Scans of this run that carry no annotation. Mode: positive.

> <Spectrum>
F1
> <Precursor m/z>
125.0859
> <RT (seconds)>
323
mz,rel_int
114.9658,0.24
108.0441,0.24
107.0557,0.33
97.9891,0.37
84.9603,1.00
83.0600,0.33
//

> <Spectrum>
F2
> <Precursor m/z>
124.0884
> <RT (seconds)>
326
mz,rel_int
124.0860,1.00
91.0210,0.07
83.0637,0.05
//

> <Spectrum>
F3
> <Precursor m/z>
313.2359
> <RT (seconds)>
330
mz,rel_int
313.2341,1.00
297.2329,0.06
294.8370,0.05
280.1805,0.05
279.2171,0.04
272.0491,0.06
271.2842,0.06
247.0802,0.05
239.1342,0.05
225.0447,0.06
219.1283,0.06
186.9994,0.04
165.1251,0.05
149.0583,0.31
131.9737,0.05
111.0279,0.05
88.0374,0.05
86.9882,0.04
//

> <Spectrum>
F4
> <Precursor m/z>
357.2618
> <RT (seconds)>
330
mz,rel_int
357.2610,1.00
355.3348,0.08
355.2852,0.07
342.9866,0.06
341.2285,0.06
317.1800,0.05
307.0107,0.07
279.9885,0.05
194.1165,0.06
184.2307,0.06
158.0151,0.10
149.0634,0.08
140.0662,0.10
127.1130,0.07
93.0670,0.10
89.0564,0.08
85.0971,0.07
//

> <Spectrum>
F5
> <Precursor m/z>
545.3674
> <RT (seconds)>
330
mz,rel_int
545.3639,1.00
501.0474,0.06
499.0013,0.13
475.0053,0.06
423.0063,0.06
387.1760,0.05
349.6847,0.06
321.1580,0.06
293.9276,0.09
267.9408,0.05
234.2568,0.05
230.9098,0.07
178.0069,0.08
169.0847,0.08
157.1239,0.07
145.0242,0.07
82.9423,0.05
80.9467,0.06
//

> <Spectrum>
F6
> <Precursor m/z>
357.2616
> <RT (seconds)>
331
mz,rel_int
357.2621,1.00
355.2824,0.10
341.2678,0.05
341.1782,0.05
337.0135,0.05
298.1193,0.07
288.9207,0.05
274.9279,0.05
273.0995,0.06
271.1413,0.05
239.1094,0.05
228.0623,0.08
194.0235,0.04
163.0846,0.07
158.0113,0.05
155.1112,0.07
118.9266,0.08
//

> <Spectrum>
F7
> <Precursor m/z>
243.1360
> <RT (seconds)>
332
mz,rel_int
243.1369,1.00
233.0722,0.08
226.0526,0.04
221.9980,0.09
209.1166,0.06
202.1254,0.04
199.0881,0.08
198.9982,0.07
190.9611,0.06
186.0587,0.05
176.0021,0.05
159.0024,0.07
149.0901,0.06
85.0265,0.06
//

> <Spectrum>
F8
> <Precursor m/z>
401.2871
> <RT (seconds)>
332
mz,rel_int
401.2906,1.00
399.2918,0.04
399.2519,0.07
399.0703,0.06
378.0057,0.06
357.1623,0.04
326.2337,0.05
321.1454,0.06
320.2426,0.06
315.0460,0.06
279.0560,0.06
270.1454,0.07
262.9345,0.06
258.9909,0.04
257.9845,0.09
248.9207,0.05
246.0645,0.04
190.0040,0.04
//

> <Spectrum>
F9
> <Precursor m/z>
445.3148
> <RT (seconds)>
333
mz,rel_int
445.3157,1.00
443.3193,0.04
436.3147,0.07
435.9856,0.05
423.0366,0.05
415.0273,0.09
406.0878,0.05
385.1405,0.05
363.8492,0.05
337.1962,0.07
336.7636,0.04
321.0470,0.04
318.9316,0.05
278.0988,0.05
266.3260,0.07
179.0046,0.06
172.9508,0.05
107.0842,0.04
//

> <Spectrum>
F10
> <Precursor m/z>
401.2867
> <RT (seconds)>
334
mz,rel_int
401.2886,1.00
399.3019,0.13
399.2537,0.06
381.9385,0.04
381.4658,0.04
381.3961,0.05
381.3079,0.04
374.0034,0.05
369.2715,0.04
361.8081,0.05
359.1725,0.06
319.1620,0.04
286.9366,0.03
259.1410,0.04
191.9956,0.04
180.0563,0.03
128.9598,0.05
99.0455,0.05
//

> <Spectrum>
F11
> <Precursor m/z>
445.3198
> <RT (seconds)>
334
mz,rel_int
443.3437,1.00
434.7677,0.50
407.2125,0.45
402.0279,0.57
401.0324,0.36
398.2479,0.41
383.1465,0.45
368.7407,0.39
365.2657,0.61
337.3109,0.54
329.2546,0.41
297.1679,0.32
275.9103,0.34
257.1908,0.66
189.0168,0.34
149.0594,0.88
117.9965,0.29
80.9470,0.50
//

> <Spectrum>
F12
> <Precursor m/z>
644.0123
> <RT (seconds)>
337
mz,rel_int
644.0095,1.00
635.0168,0.08
627.0831,0.09
595.0128,0.08
582.0720,0.07
580.9308,0.07
511.1503,0.10
422.9138,0.12
292.1048,0.06
267.0052,0.06
207.0078,0.11
197.0425,0.07
195.9659,0.06
173.0210,0.10
163.1496,0.12
154.9447,0.07
101.0612,0.09
100.1077,0.07
//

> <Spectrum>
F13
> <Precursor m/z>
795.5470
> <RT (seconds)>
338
mz,rel_int
795.5430,1.00
777.0397,0.09
768.1055,0.09
727.0710,0.09
659.0012,0.06
622.0397,0.06
538.5615,0.07
538.5223,0.08
486.0828,0.13
464.3227,0.07
326.3137,0.08
283.0284,0.08
272.9944,0.08
230.9358,0.06
196.0242,0.06
183.1429,0.06
173.0354,0.07
159.0089,0.07
//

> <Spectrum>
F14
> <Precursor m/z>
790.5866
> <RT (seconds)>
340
mz,rel_int
790.5849,1.00
788.6729,0.19
787.8522,0.18
743.7845,0.16
637.2753,0.16
631.8058,0.18
594.7927,0.14
544.6964,0.19
500.1282,0.13
372.1649,0.14
369.9986,0.16
330.0232,0.19
211.0993,0.14
200.0509,0.18
184.0748,0.69
168.0394,0.35
117.0728,0.17
95.0112,0.14
//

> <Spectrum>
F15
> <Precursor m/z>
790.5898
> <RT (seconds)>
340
mz,rel_int
790.5910,1.00
787.6784,0.52
770.0799,0.23
763.0779,0.23
762.0942,0.25
729.9698,0.28
688.7195,0.22
685.7676,0.21
633.9518,0.23
598.0329,0.34
541.0679,0.30
350.2608,0.25
249.9043,0.20
234.0294,0.19
197.0222,0.19
184.0752,1.00
175.1294,0.19
117.0917,0.70
//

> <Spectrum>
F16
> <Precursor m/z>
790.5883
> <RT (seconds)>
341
mz,rel_int
790.5912,1.00
787.6737,0.32
787.5257,0.21
773.5565,0.18
707.0411,0.17
570.0422,0.18
505.3302,0.21
402.9748,0.18
367.6614,0.19
331.2148,0.16
325.0018,0.17
308.9994,0.16
184.0718,0.34
176.1372,0.25
175.1310,0.30
168.0384,0.20
117.0899,0.73
101.0982,0.38
//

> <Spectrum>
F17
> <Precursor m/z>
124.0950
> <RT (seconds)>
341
mz,rel_int
120.0344,1.00
112.0348,0.64
96.0793,0.88
83.0564,1.00
//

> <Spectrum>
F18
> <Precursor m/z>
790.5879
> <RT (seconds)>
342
mz,rel_int
790.5867,1.00
779.3212,0.25
688.9573,0.17
562.9366,0.16
546.0222,0.18
520.0186,0.16
455.9648,0.18
284.0633,0.19
268.8076,0.18
233.1736,0.27
230.8960,0.16
215.1768,0.20
184.0727,0.34
175.1326,0.74
168.0377,0.36
131.0665,0.20
117.0925,0.48
115.0750,0.43
//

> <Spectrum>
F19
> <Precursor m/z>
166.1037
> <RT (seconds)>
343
mz,rel_int
150.0584,0.11
149.0838,0.09
148.0848,0.09
143.9936,0.10
125.9876,0.07
125.9573,0.08
125.0934,0.12
125.0693,0.13
124.0880,1.00
124.0617,0.11
122.0737,0.27
110.1049,0.11
109.0023,0.18
107.0596,0.20
102.9705,0.11
84.9598,0.54
//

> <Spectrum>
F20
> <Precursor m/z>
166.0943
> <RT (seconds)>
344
mz,rel_int
162.0020,0.09
148.0917,0.08
142.0259,0.10
141.9901,0.07
125.9783,0.09
125.0994,0.11
124.0876,1.00
119.0015,0.06
111.0454,0.09
84.9592,0.26
//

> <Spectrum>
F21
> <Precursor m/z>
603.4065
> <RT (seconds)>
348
mz,rel_int
603.4083,1.00
600.8961,0.09
581.0483,0.09
557.2285,0.08
540.8819,0.09
538.2943,0.08
498.1102,0.10
443.0288,0.11
406.8497,0.10
381.4717,0.10
360.2608,0.07
341.3011,0.09
337.1075,0.14
306.1155,0.07
251.9509,0.08
155.0062,0.09
121.1107,0.08
84.0435,0.09
//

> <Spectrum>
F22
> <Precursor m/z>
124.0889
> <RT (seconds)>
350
mz,rel_int
124.0869,1.00
110.0153,0.04
84.0531,0.03
//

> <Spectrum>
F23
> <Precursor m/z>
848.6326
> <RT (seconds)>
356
mz,rel_int
848.6411,0.90
803.4289,0.46
790.1125,0.46
737.5731,0.51
725.6755,0.54
711.0401,0.47
497.2840,0.56
492.9401,0.44
291.2193,0.44
259.0651,0.46
233.1733,1.00
219.1721,0.39
191.1146,0.42
184.0787,0.66
175.1206,0.39
149.0961,0.51
119.1063,0.44
117.0857,0.47
//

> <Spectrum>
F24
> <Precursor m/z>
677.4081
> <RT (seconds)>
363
mz,rel_int
677.4121,1.00
675.5435,0.12
673.4267,0.05
670.5799,0.06
654.0560,0.05
632.4191,0.06
631.3984,0.09
573.3544,0.09
573.2657,0.05
537.5142,0.05
536.5319,0.06
365.1385,0.06
337.1070,0.07
320.0737,0.06
264.9788,0.05
253.0293,0.05
184.0749,0.12
85.0289,0.05
//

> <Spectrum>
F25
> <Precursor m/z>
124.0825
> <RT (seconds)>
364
mz,rel_int
121.0333,0.58
108.0447,0.55
83.0594,1.00
//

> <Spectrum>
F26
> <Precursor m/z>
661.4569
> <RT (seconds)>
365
mz,rel_int
661.4499,1.00
654.8631,0.05
630.0113,0.05
615.0011,0.07
594.5172,0.04
575.3738,0.04
574.0034,0.06
531.0000,0.11
528.2543,0.07
523.4586,0.05
460.8779,0.04
457.0720,0.07
425.7653,0.07
337.0983,0.06
329.0521,0.05
220.9319,0.06
137.0601,0.05
90.9760,0.04
//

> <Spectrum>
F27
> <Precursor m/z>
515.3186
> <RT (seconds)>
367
mz,rel_int
515.3262,1.00
513.3876,0.11
513.3101,0.30
512.3891,0.12
504.6600,0.08
485.9984,0.16
408.9343,0.08
399.0573,0.08
349.0897,0.08
342.8099,0.09
329.1644,0.10
327.2882,0.11
273.2471,0.12
258.9096,0.08
233.9794,0.09
204.0872,0.08
143.0010,0.10
97.0745,0.09
//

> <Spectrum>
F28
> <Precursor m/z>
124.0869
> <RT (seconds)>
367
mz,rel_int
124.0871,1.00
124.0552,0.02
123.0941,0.16
123.0612,0.02
//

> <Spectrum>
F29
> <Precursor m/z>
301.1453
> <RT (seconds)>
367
mz,rel_int
301.1427,1.00
299.3478,0.06
284.0927,0.09
271.0883,0.10
269.9463,0.05
242.2836,0.13
232.0792,0.07
214.0638,0.10
210.9549,0.08
187.0947,0.10
173.0310,0.10
100.9850,0.09
80.9477,0.09
80.0270,0.13
//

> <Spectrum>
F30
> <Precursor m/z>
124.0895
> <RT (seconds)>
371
mz,rel_int
124.0862,1.00
124.0491,0.02
123.0913,0.08
123.0295,0.03
//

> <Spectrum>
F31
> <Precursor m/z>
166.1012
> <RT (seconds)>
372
mz,rel_int
166.0976,1.00
162.0067,0.03
151.0126,0.05
149.1352,0.07
143.9993,0.06
124.0870,0.50
84.9588,0.07
//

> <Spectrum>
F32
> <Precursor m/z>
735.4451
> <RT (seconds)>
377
mz,rel_int
735.4501,1.00
732.3438,0.07
731.5123,0.11
723.0072,0.07
700.0146,0.07
676.1243,0.06
650.2170,0.07
592.9718,0.06
540.5730,0.10
475.1785,0.07
464.8592,0.07
430.1190,0.07
419.3903,0.06
417.1707,0.07
410.9656,0.08
368.2725,0.07
262.9290,0.07
205.1344,0.08
//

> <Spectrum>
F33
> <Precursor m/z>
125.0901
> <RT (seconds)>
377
mz,rel_int
84.9592,0.76
84.0455,1.00
//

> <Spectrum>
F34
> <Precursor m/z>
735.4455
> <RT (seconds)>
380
mz,rel_int
735.4482,1.00
732.5103,0.10
731.5301,0.09
717.5259,0.10
690.4474,0.10
689.4384,0.08
685.0269,0.10
684.5449,0.08
644.4583,0.08
535.3556,0.14
450.0921,0.08
406.0508,0.08
282.2852,0.10
195.9782,0.10
184.0781,0.33
168.0344,0.08
117.0910,0.09
87.0461,0.10
//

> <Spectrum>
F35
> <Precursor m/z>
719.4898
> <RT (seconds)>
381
mz,rel_int
719.4936,1.00
656.9453,0.10
621.3801,0.07
603.8402,0.08
545.0027,0.07
541.4471,0.08
432.1414,0.08
391.2152,0.07
378.2607,0.07
304.0184,0.10
286.8305,0.07
195.0088,0.07
192.9337,0.09
190.9309,0.09
186.1187,0.10
184.0697,0.09
154.0486,0.07
137.0950,0.08
//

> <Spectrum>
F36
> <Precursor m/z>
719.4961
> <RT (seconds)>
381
mz,rel_int
719.4912,1.00
716.3488,0.07
715.8917,0.07
660.3846,0.07
619.9916,0.06
592.8246,0.05
590.2141,0.06
588.7192,0.17
550.7336,0.05
455.2863,0.08
381.0538,0.07
365.2742,0.05
346.2320,0.05
327.3073,0.06
313.2665,0.07
228.9160,0.07
194.9148,0.05
139.1117,0.05
//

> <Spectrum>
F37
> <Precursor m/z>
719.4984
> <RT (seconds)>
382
mz,rel_int
717.5013,0.74
717.4227,0.74
716.5213,0.62
687.4846,0.55
666.0879,0.74
662.6196,0.62
577.5234,0.57
435.0258,1.00
427.8058,0.79
403.2135,0.60
377.1389,0.69
354.9955,0.69
351.2474,0.64
334.2878,0.76
332.9865,0.71
316.9583,0.62
313.2696,0.76
117.0706,0.74
//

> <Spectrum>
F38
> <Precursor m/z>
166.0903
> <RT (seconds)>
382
mz,rel_int
162.0581,0.09
162.0066,0.08
148.0881,0.05
143.9963,0.07
125.0954,0.06
125.0690,0.07
124.0864,1.00
121.0627,0.08
117.0577,0.06
116.9989,0.08
108.0823,0.07
84.9598,0.24
80.9458,0.07
//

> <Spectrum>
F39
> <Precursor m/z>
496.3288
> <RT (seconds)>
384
mz,rel_int
496.3326,1.00
494.3446,0.05
476.9544,0.09
423.0445,0.05
393.2551,0.07
353.3081,0.08
313.2706,0.13
267.0060,0.08
233.1788,0.10
227.0979,0.05
215.1461,0.06
186.0181,0.06
175.0936,0.05
173.0226,0.05
155.0144,0.11
121.1007,0.06
118.0959,0.05
88.0435,0.05
//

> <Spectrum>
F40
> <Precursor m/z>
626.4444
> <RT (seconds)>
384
mz,rel_int
624.0347,0.27
623.0305,1.00
622.9516,0.04
541.0062,0.12
478.9925,0.03
476.9896,0.03
456.9939,0.04
416.9807,0.04
414.9827,0.03
412.9985,0.04
373.9629,0.04
353.9575,0.04
333.9461,0.03
265.9446,0.03
247.9328,0.03
246.9253,0.03
245.9370,0.06
243.9433,0.05
//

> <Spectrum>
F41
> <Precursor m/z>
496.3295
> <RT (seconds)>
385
mz,rel_int
496.3326,1.00
472.0309,0.12
428.2893,0.09
393.2547,0.12
380.8795,0.09
316.8598,0.09
313.2700,0.19
313.2234,0.07
313.1498,0.08
263.9505,0.07
215.1507,0.12
186.1205,0.09
183.0996,0.08
177.9323,0.09
166.1609,0.07
133.0834,0.11
117.0903,0.15
98.9824,0.07
//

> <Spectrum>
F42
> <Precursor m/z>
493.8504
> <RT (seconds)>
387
mz,rel_int
464.3335,0.46
462.9850,0.50
450.0164,0.46
444.7718,0.54
366.1454,0.36
353.3051,0.54
285.0375,0.63
277.9411,0.39
201.8952,0.36
193.1347,0.81
185.0457,0.41
176.1302,0.41
140.0673,0.34
118.0938,0.40
117.0907,1.00
115.0747,0.36
99.0413,0.46
81.0301,0.40
//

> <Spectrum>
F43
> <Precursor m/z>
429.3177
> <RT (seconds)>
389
mz,rel_int
429.3227,1.00
427.2348,0.10
408.6837,0.06
401.1075,0.06
379.0126,0.07
339.1820,0.07
290.9127,0.08
268.9962,0.07
265.8926,0.09
265.0400,0.08
255.9342,0.07
242.1443,0.05
216.1742,0.05
208.9586,0.05
191.0028,0.06
189.0074,0.08
161.1334,0.06
124.0826,0.10
//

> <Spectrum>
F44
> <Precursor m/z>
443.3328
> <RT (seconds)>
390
mz,rel_int
443.3329,1.00
441.3247,0.10
441.2809,0.09
419.2759,0.08
401.1365,0.07
395.9666,0.06
360.7666,0.06
343.3003,0.09
283.0935,0.06
279.0182,0.06
241.9758,0.07
223.9279,0.06
190.9632,0.07
175.1267,0.09
161.0027,0.17
145.1059,0.07
142.0546,0.10
107.9675,0.06
//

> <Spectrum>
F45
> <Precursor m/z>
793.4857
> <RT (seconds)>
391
mz,rel_int
793.4883,1.00
790.6818,0.09
789.5430,0.13
773.0392,0.10
748.4802,0.16
747.4850,0.20
689.4542,0.10
573.3490,0.08
517.3296,0.07
226.1268,0.09
213.1176,0.07
184.0728,0.12
170.0714,0.09
158.9594,0.08
155.0683,0.08
140.0684,0.09
123.0770,0.09
89.0589,0.09
//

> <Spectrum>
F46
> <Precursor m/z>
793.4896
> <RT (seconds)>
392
mz,rel_int
793.4907,1.00
791.5123,0.09
791.4590,0.08
790.6862,0.07
790.5612,0.10
789.5355,0.09
747.4743,0.14
730.3601,0.07
697.8539,0.06
577.8501,0.07
527.8834,0.07
387.3041,0.07
312.3024,0.08
300.9097,0.07
249.1435,0.09
184.0714,0.14
158.9648,0.07
87.0443,0.13
//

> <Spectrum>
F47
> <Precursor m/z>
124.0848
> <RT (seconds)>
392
mz,rel_int
124.0869,1.00
107.0596,0.02
95.0479,0.02
84.0553,0.02
83.0616,0.03
//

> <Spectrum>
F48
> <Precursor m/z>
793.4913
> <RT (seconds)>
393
mz,rel_int
793.4908,1.00
791.5364,0.09
790.5349,0.13
789.5652,0.11
753.1157,0.07
602.1724,0.09
597.0312,0.08
537.1310,0.07
531.1306,0.09
426.9373,0.10
341.3142,0.07
278.1461,0.09
213.1079,0.07
184.0756,0.29
183.0568,0.08
169.0401,0.09
145.0021,0.07
87.0413,0.11
//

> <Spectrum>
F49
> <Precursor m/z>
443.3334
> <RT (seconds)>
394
mz,rel_int
443.3364,1.00
441.3391,0.03
441.3036,0.06
426.4661,0.05
399.2303,0.03
369.9565,0.03
360.0132,0.03
343.1725,0.04
337.1005,0.03
332.9967,0.05
313.2974,0.03
310.1580,0.04
298.1041,0.05
260.9374,0.06
253.1067,0.04
138.0593,0.05
120.9873,0.04
110.0623,0.05
//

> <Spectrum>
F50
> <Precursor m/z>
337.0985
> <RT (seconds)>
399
mz,rel_int
308.1873,0.83
275.1567,0.60
258.1699,0.77
248.9822,0.53
213.0109,0.80
211.0844,0.67
191.1534,1.00
123.0823,0.93
112.9739,0.67
//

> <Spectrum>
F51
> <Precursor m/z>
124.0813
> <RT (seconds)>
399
mz,rel_int
107.0566,0.42
101.0247,0.40
84.0410,1.00
//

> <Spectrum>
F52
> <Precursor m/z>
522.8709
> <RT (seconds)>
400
mz,rel_int
520.2723,0.26
509.3951,0.30
422.1771,0.23
421.2766,0.58
341.3102,0.58
341.2529,0.26
339.2859,0.53
302.7181,0.26
265.1365,0.27
260.0532,0.23
234.1817,0.27
233.1727,0.22
186.1292,0.21
180.1496,0.21
175.1330,0.34
157.1058,0.30
133.0845,0.32
117.0897,1.00
//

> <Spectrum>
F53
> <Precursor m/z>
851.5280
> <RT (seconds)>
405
mz,rel_int
851.5402,1.00
849.5671,0.10
848.2145,0.05
847.5477,0.14
805.6133,0.06
805.5253,0.12
792.3829,0.06
661.9523,0.08
656.9310,0.10
651.1274,0.05
608.2181,0.05
466.8869,0.06
381.2238,0.05
279.9572,0.07
265.0119,0.06
190.0210,0.07
180.9843,0.05
87.0495,0.10
//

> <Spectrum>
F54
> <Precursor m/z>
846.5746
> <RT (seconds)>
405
mz,rel_int
846.5762,1.00
843.4448,0.09
842.5242,0.11
806.5286,0.13
588.5516,0.11
570.9362,0.09
550.9626,0.08
491.8864,0.14
472.7488,0.09
372.1849,0.11
329.8904,0.10
240.9893,0.11
203.1380,0.12
184.0695,0.16
148.0082,0.09
117.0878,0.18
87.0441,0.36
86.0878,0.09
//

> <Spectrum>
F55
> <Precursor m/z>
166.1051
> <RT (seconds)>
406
mz,rel_int
162.0095,0.19
145.0043,0.08
143.9994,0.13
125.0919,0.11
124.0859,1.00
123.0878,0.08
121.1022,0.07
84.9586,0.11
//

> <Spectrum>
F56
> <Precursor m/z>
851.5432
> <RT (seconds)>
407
mz,rel_int
848.5674,1.00
847.5802,0.95
828.0227,0.53
805.5214,0.69
791.2320,0.42
786.2911,0.45
778.9422,0.42
672.9361,0.48
590.2928,0.45
351.3088,0.58
329.9906,0.45
324.9595,0.42
279.0179,0.45
253.1587,0.47
228.0239,0.39
204.1418,0.64
87.0451,0.67
80.9485,0.59
//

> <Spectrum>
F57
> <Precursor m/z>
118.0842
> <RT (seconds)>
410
mz,rel_int
118.1591,0.03
118.1222,0.13
118.0863,1.00
118.0545,0.06
//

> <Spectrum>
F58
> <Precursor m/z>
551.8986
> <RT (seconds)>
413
mz,rel_int
551.8981,1.00
487.2989,0.52
391.1143,0.50
384.1234,0.48
320.8899,0.59
309.1685,0.61
273.1730,0.46
244.1488,0.72
226.9516,0.46
191.1712,0.54
186.1261,0.57
186.0144,0.50
176.1334,0.46
175.1342,0.70
168.0464,0.70
117.0897,0.78
99.0800,0.52
81.0316,0.69
//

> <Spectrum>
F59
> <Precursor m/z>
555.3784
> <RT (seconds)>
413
mz,rel_int
555.3714,1.00
543.9035,0.24
485.5453,0.17
478.2557,0.18
423.2936,0.17
401.1433,0.18
283.2508,0.17
283.0617,0.16
277.0922,0.22
233.1672,0.17
223.1955,0.17
195.9637,0.22
175.9218,0.17
175.1357,0.20
173.1143,0.25
135.0902,0.21
111.0061,0.22
87.0412,0.30
//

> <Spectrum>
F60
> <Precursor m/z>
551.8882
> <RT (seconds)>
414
mz,rel_int
549.3012,0.44
529.0156,0.56
491.3482,0.62
480.2479,0.38
462.2729,0.46
461.2571,0.48
426.3219,0.38
367.3246,0.42
363.2124,0.44
347.1011,0.65
317.2042,0.46
291.2251,0.54
186.1212,1.00
180.9640,0.37
156.9441,0.38
117.0902,0.48
101.1005,0.37
81.0276,0.37
//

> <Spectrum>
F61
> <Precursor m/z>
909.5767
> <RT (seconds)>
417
mz,rel_int
909.5787,1.00
906.6441,0.07
905.6093,0.08
863.5577,0.14
860.5945,0.04
846.4802,0.04
817.5567,0.05
813.0377,0.04
809.6104,0.05
805.5266,0.05
713.9088,0.04
651.2610,0.04
630.5518,0.04
447.1459,0.05
416.2346,0.04
308.0923,0.04
283.0301,0.04
87.0447,0.07
//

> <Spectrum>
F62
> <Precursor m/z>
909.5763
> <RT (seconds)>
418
mz,rel_int
909.5803,1.00
905.6250,0.17
864.5717,0.06
864.5375,0.05
821.5165,0.06
747.5128,0.06
709.8530,0.06
618.1561,0.05
568.6697,0.05
395.9348,0.04
316.9122,0.04
241.0847,0.05
226.1239,0.05
219.0285,0.05
190.0198,0.05
144.0746,0.05
128.0444,0.04
87.0429,0.05
//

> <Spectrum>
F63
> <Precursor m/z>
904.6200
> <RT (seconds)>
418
mz,rel_int
904.6216,1.00
863.5816,0.64
834.4857,0.27
821.5178,0.24
774.9375,0.24
738.0716,0.23
724.5670,0.24
660.1049,0.23
572.2177,0.24
558.9929,0.22
548.9943,0.27
504.2686,0.22
497.9007,0.31
293.9196,0.25
226.9552,0.39
184.0809,0.30
101.0954,0.22
87.0432,0.31
//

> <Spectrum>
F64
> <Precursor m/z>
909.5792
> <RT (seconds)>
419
mz,rel_int
909.5787,1.00
906.4777,0.06
905.6270,0.11
905.5704,0.07
827.2578,0.09
809.6594,0.09
798.7407,0.09
768.4426,0.09
735.8254,0.08
590.8327,0.07
505.0387,0.09
475.1613,0.06
455.2280,0.07
449.1931,0.07
430.9074,0.08
401.2253,0.06
377.2527,0.07
87.0434,0.08
//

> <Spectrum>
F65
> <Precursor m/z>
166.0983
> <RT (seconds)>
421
mz,rel_int
166.0995,0.81
152.0168,0.06
149.0870,0.07
148.0770,0.04
143.9935,0.05
125.9900,0.04
125.0874,0.04
125.0683,0.10
124.0868,1.00
123.0923,0.03
121.9721,0.05
113.0684,0.06
84.9584,0.07
//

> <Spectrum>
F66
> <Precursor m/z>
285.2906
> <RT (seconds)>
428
mz,rel_int
267.1848,0.60
256.2686,0.97
242.2591,0.57
242.0892,0.90
240.2463,0.73
233.1577,0.63
218.9028,1.00
206.0090,0.63
169.0307,0.87
151.0143,0.93
117.0892,0.73
111.0802,0.97
99.9850,0.63
97.0624,0.63
//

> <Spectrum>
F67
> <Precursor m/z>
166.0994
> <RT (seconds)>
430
mz,rel_int
166.0981,1.00
162.0087,0.04
151.0116,0.03
149.0910,0.04
148.0871,0.09
143.9956,0.05
126.0671,0.04
125.9902,0.05
125.0907,0.14
125.0233,0.04
124.0867,0.73
123.0891,0.06
108.0488,0.05
102.9687,0.03
95.0836,0.03
84.9599,0.04
83.0556,0.10
//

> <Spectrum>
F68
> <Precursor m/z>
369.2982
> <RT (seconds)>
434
mz,rel_int
369.2988,1.00
367.3204,0.06
367.1433,0.04
335.2932,0.04
322.9310,0.04
311.9409,0.04
310.1509,0.03
309.0995,0.04
241.1240,0.05
197.8561,0.05
184.0762,0.05
173.1357,0.06
171.0287,0.04
165.1238,0.08
151.1126,0.04
135.0082,0.05
116.0692,0.05
97.1005,0.05
//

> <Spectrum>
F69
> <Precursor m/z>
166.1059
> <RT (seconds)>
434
mz,rel_int
148.0847,0.16
139.0867,0.06
131.0297,0.09
125.0847,0.04
125.0642,0.07
124.0872,1.00
124.0641,0.05
107.0621,0.05
84.0428,0.06
//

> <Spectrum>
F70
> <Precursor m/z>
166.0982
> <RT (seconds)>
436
mz,rel_int
166.0985,1.00
148.1113,0.04
148.0865,0.10
126.0637,0.03
125.0883,0.03
125.0676,0.08
124.0854,0.79
//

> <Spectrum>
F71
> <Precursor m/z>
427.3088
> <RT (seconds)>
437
mz,rel_int
427.3061,1.00
425.3184,0.05
425.2253,0.05
425.1410,0.05
425.1122,0.05
384.9607,0.05
366.2269,0.05
319.2991,0.06
315.1295,0.05
269.2153,0.04
209.0828,0.05
203.1143,0.07
185.0460,0.06
179.0688,0.05
141.0318,0.04
139.0744,0.06
83.0599,0.04
//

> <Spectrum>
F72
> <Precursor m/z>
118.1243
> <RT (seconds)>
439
mz,rel_int
118.1227,1.00
76.9335,0.20
//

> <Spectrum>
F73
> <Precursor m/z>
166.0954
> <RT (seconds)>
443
mz,rel_int
166.0977,1.00
149.0732,0.06
148.0918,0.03
143.9970,0.05
136.0999,0.06
125.0723,0.07
124.0868,0.75
84.0426,0.07
//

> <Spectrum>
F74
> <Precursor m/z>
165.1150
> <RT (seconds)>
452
mz,rel_int
165.1127,0.19
148.0889,0.27
125.0878,0.12
124.0875,1.00
124.0558,0.10
121.0915,0.13
107.0592,0.07
80.9486,0.13
//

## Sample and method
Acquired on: impact
Method: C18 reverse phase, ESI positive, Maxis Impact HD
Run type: blank
Project: Malawi Legume Study
